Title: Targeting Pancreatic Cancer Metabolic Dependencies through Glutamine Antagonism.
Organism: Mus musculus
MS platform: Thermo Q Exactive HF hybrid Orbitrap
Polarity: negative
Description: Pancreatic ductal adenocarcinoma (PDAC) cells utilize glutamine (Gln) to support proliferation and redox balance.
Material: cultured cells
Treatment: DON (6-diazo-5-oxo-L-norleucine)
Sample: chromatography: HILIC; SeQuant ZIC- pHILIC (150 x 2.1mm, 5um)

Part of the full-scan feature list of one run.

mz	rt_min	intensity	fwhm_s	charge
122.9413	24.72	9.5e5	15	-
334.7836	24.72	8.9e5	9	-
400.7204	24.72	8.2e5	17	-
294.8103	24.72	6.7e5	15	-
188.8908	24.72	6.2e5	15	-
268.8433	24.72	5.9e5	9	-
121.8690	24.72	5.2e5	11	-
121.9140	24.72	4.9e5	13	-
121.8921	24.72	4.3e5	8	-
77.9994	24.72	4.0e5	17	-
246.9414	24.72	3.3e5	26	-
347.7664	24.72	2.8e5	18	-
367.7524	24.72	2.6e5	15	-
440.6908	24.72	2.6e5	17	-
100.9658	24.72	2.4e5	20	-
140.9769	24.76	7.8e6	41	-
166.9562	24.76	5.9e6	33	1
206.9490	24.76	5.0e6	36	1
312.9134	24.76	2.9e6	27	1
80.0105	24.76	2.0e6	36	-
96.9870	24.76	1.9e6	34	-
184.9670	24.76	1.7e6	48	-
453.8483	24.76	1.1e6	17	1
270.9277	24.76	5.4e5	22	-
77.9991	24.76	4.9e5	11	-
78.0217	24.76	3.5e5	9	-
78.0330	24.76	2.1e5	21	-
123.9694	24.76	2.0e5	29	-
294.9030	24.79	4.4e7	25	1
100.9843	24.79	9.7e6	32	1
228.9930	24.79	1.9e6	13	-
335.0051	24.79	1.0e6	11	-
122.9906	24.79	9.9e5	13	-
401.0107	24.79	9.1e5	15	-
144.9741	24.79	8.8e5	22	-
269.0029	24.79	6.9e5	20	-
188.9849	24.79	6.4e5	20	-
121.8937	24.79	6.2e5	9	-
387.8771	24.79	4.1e5	17	-
930.6844	24.79	3.4e5	17	-
368.0078	24.79	3.3e5	17	-
348.0014	24.79	3.2e5	19	-
652.7866	24.79	3.1e5	19	-
78.0233	24.79	3.0e5	9	-
301.5033	24.79	2.8e5	13	-
82.9733	24.79	2.5e5	22	-
77.9882	24.79	2.1e5	19	-
100.0002	24.79	1.9e5	16	-
162.9589	24.81	1.3e8	29	1
228.9311	24.81	1.0e8	27	1
400.8672	24.81	6.5e7	21	1
334.8956	24.81	6.4e7	25	1
268.9239	24.81	4.0e7	26	-
188.9383	24.81	3.2e7	29	1
367.8813	24.81	2.4e7	19	1
440.8597	24.81	2.3e7	22	1
347.8851	24.81	2.1e7	19	1
506.8309	24.81	9.6e6	19	1
612.7947	24.81	6.1e6	19	1
546.8232	24.81	4.6e6	19	1
314.8991	24.81	2.3e6	18	1
401.3680	24.81	1.4e6	19	1
348.3861	24.81	1.3e6	19	2
480.8508	24.81	1.2e6	19	1
824.7214	24.81	1.2e6	18	1
559.8118	24.81	1.1e6	16	1
579.8081	24.81	8.1e5	16	1
632.7901	24.81	7.9e5	16	1
665.7746	24.81	7.5e5	13	1
718.7582	24.81	7.0e5	16	1
526.8270	24.81	6.3e5	17	-
121.8704	24.81	5.2e5	10	-
295.4042	24.81	4.8e5	21	-
272.9208	24.81	4.2e5	29	-
78.0113	24.81	3.8e5	9	-
685.7724	24.81	3.5e5	19	-
335.3967	24.81	3.5e5	16	-
738.7535	24.81	3.4e5	11	-
487.5678	24.81	3.0e5	17	-
242.9441	24.81	2.6e5	23	-
301.5086	24.81	2.2e5	15	-
484.8488	24.81	2.2e5	22	-
613.2959	24.81	1.9e5	11	-
122.9662	24.85	3.9e7	33	-
202.9517	24.85	3.2e6	26	-
162.9215	24.85	2.6e6	7	-
228.8697	24.85	1.8e6	18	-
368.3824	24.85	1.3e6	18	2
334.7871	24.85	8.9e5	23	-
400.7251	24.85	8.5e5	19	-
401.0156	24.85	7.0e5	23	-
268.8459	24.85	6.4e5	12	-
188.8922	24.85	6.1e5	21	-
121.8923	24.85	5.4e5	12	-
121.9147	24.85	5.2e5	9	-
78.0221	24.85	4.5e5	7	-
354.8914	24.85	4.1e5	17	-
78.0109	24.85	3.7e5	7	-
347.7701	24.85	3.0e5	10	-
440.6957	24.85	2.7e5	12	3
100.9664	24.85	2.6e5	12	-
348.0051	24.85	2.3e5	13	-
78.0338	24.85	2.3e5	11	-
771.7389	24.85	2.0e5	11	-
145.9823	24.87	8.2e5	29	-
78.0222	24.87	3.9e5	7	-
162.9969	24.91	2.5e6	5	-
269.9270	24.91	5.5e5	26	-
121.9150	24.91	4.1e5	12	-
78.0231	24.91	3.8e5	8	-
77.9991	24.91	3.5e5	10	-
78.0113	24.91	2.0e5	10	-
228.9941	24.93	1.6e6	16	-
335.0075	24.93	7.9e5	14	-
122.9911	24.96	8.8e5	17	-
121.8891	24.96	3.2e5	12	-
121.8661	24.96	2.8e5	11	-
78.0089	24.96	2.5e5	13	-
487.5582	24.98	2.0e5	12	-
121.8883	25.00	3.8e5	8	-
78.0209	25.00	2.8e5	6	-
77.9973	25.00	2.8e5	5	-
121.8667	25.00	2.7e5	17	-
228.9955	25.02	8.8e5	6	-
122.9903	25.06	5.8e5	5	-
162.9951	25.11	3.8e5	8	-
228.9926	25.19	2.2e5	5	-
114.9350	25.46	1.9e5	19	-
172.9571	25.59	8.4e5	31	-
154.9464	25.62	3.5e5	24	-
244.9054	25.69	3.2e5	11	1
204.9127	25.71	3.2e5	13	-
260.8793	25.76	2.4e5	13	-
220.8867	25.85	5.5e5	46	1
138.9404	25.97	2.9e5	32	-
95.9845	26.02	1.5e6	27	1
72.9686	26.02	1.5e6	27	-
154.9144	26.02	4.3e5	19	-
116.9584	26.04	3.3e6	29	1
236.8607	26.04	9.4e5	25	-
160.9484	26.04	8.2e5	32	-
292.8270	26.04	1.9e5	25	-
139.9744	26.06	2.6e5	21	-
276.8532	26.22	2.2e5	39	-
260.8793	26.40	2.1e5	17	-
204.9127	26.50	2.6e5	28	1
244.9053	26.59	2.2e5	32	-
